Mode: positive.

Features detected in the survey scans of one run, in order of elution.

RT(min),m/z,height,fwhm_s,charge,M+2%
5.40,186.962,3.7e1,2,-,-
5.40,201.003,1.3e1,3,-,-
5.40,520.240,1.6e1,4,-,-
5.41,114.972,1.2e1,9,-,-
5.41,117.965,9.2e0,3,-,-
5.43,111.983,2.1e1,11,-,-
5.45,117.935,8.3e0,2,-,-
5.45,182.989,2.3e1,7,-,-
5.45,158.002,1.5e1,12,-,-
5.45,169.979,1.3e1,11,-,-
5.45,741.249,7.1e0,3,-,-
5.46,659.210,2.5e1,3,-,-
5.46,491.120,1.7e1,5,-,-
5.47,186.956,4.0e1,10,-,-
5.49,145.932,1.5e1,7,-,-
5.49,102.013,1.2e1,4,-,-
5.50,744.228,3.8e1,4,-,-
5.50,100.508,1.8e1,10,-,-
5.50,171.156,7.1e0,6,-,-
5.50,744.213,3.3e1,4,-,-
5.51,745.208,4.6e1,5,1,-
5.51,331.084,3.5e1,3,-,-
5.51,303.885,8.1e0,7,-,-
5.52,759.220,3.1e1,3,-,-
5.52,736.228,1.7e1,3,-,-
5.52,837.161,7.1e0,3,-,-
5.53,155.001,2.5e1,12,-,-
5.53,112.956,1.3e1,4,-,-
5.53,137.985,8.1e0,5,-,-
5.53,747.238,7.1e0,5,-,-
5.54,754.258,4.9e1,4,-,-
5.55,111.989,2.0e1,8,-,-
5.55,112.962,1.2e1,4,-,-
5.57,557.161,4.2e1,3,-,-
5.62,110.021,1.9e1,7,-,-
5.62,149.961,9.5e0,3,-,-
5.64,719.216,4.9e1,4,-,-
5.65,719.228,5.3e1,6,-,-
5.66,130.968,5.5e1,8,-,-
5.67,139.024,8.1e0,3,-,-
5.68,154.996,2.6e1,10,-,-
5.68,158.003,1.6e1,9,-,-
5.68,115.963,1.5e1,3,-,-
5.69,567.166,4.9e1,5,-,-
5.71,140.999,9.0e0,4,-,-
5.72,112.017,2.8e1,30,-,-
5.72,493.144,2.0e1,5,-,-
5.72,117.967,9.1e0,4,-,-
5.74,111.982,2.2e1,9,-,-
5.74,139.987,1.3e1,6,-,-
5.75,169.978,1.5e1,9,-,-
5.75,149.951,8.1e0,4,-,-
5.76,142.962,1.0e1,4,-,-
5.78,213.157,2.6e1,4,-,-
5.78,114.970,1.0e1,2,-,-
5.78,102.091,1.9e1,4,-,-
5.79,186.960,3.9e1,4,-,-
5.80,154.997,3.4e1,5,-,-
5.81,111.984,2.4e1,15,-,-
5.82,158.004,1.3e1,3,-,-
5.82,145.934,1.1e1,3,-,-
5.82,177.060,7.1e0,4,-,-
5.83,100.509,1.4e1,14,-,-
5.83,142.980,7.1e0,5,-,-
5.83,130.007,7.1e0,5,-,-
5.84,227.028,1.3e1,5,-,-
5.85,112.017,3.3e1,14,-,-
5.85,159.972,1.4e1,4,-,-
5.85,117.959,1.0e1,6,-,-
5.86,186.962,3.4e1,5,-,-
5.87,100.507,1.4e1,8,-,-
5.88,115.964,1.6e1,4,-,-
5.88,171.150,1.1e1,4,-,-
5.89,145.934,1.4e1,5,-,-
5.90,237.960,4.4e1,4,-,-
5.90,233.987,1.2e1,4,-,-
5.91,201.007,1.4e1,5,-,-
5.91,143.963,1.0e1,6,-,-
5.92,1137.015,9.9e0,4,-,-
5.93,358.142,1.9e1,4,-,-
5.94,115.968,1.9e1,4,-,-
5.95,1310.522,7.1e0,5,-,-
5.97,745.200,7.1e0,3,-,-
5.99,687.192,1.2e1,3,-,-
6.00,159.967,1.7e1,6,-,-
6.00,169.979,1.5e1,6,-,-
6.00,143.042,7.1e0,3,-,-
6.01,102.092,2.3e1,13,-,-
6.01,111.518,7.1e0,5,-,-
6.02,112.018,2.9e1,4,-,-
6.02,156.969,1.7e1,5,-,-
6.05,142.961,7.1e0,5,-,-
6.06,353.087,1.9e1,5,-,-
6.06,184.986,9.1e0,4,-,-
6.08,186.961,4.2e1,6,-,-
6.08,158.005,1.4e1,3,-,-
6.08,139.990,1.2e1,4,-,-
6.09,110.019,2.5e1,26,-,-
6.09,201.015,1.0e1,6,-,-
6.11,102.096,1.8e1,7,-,-
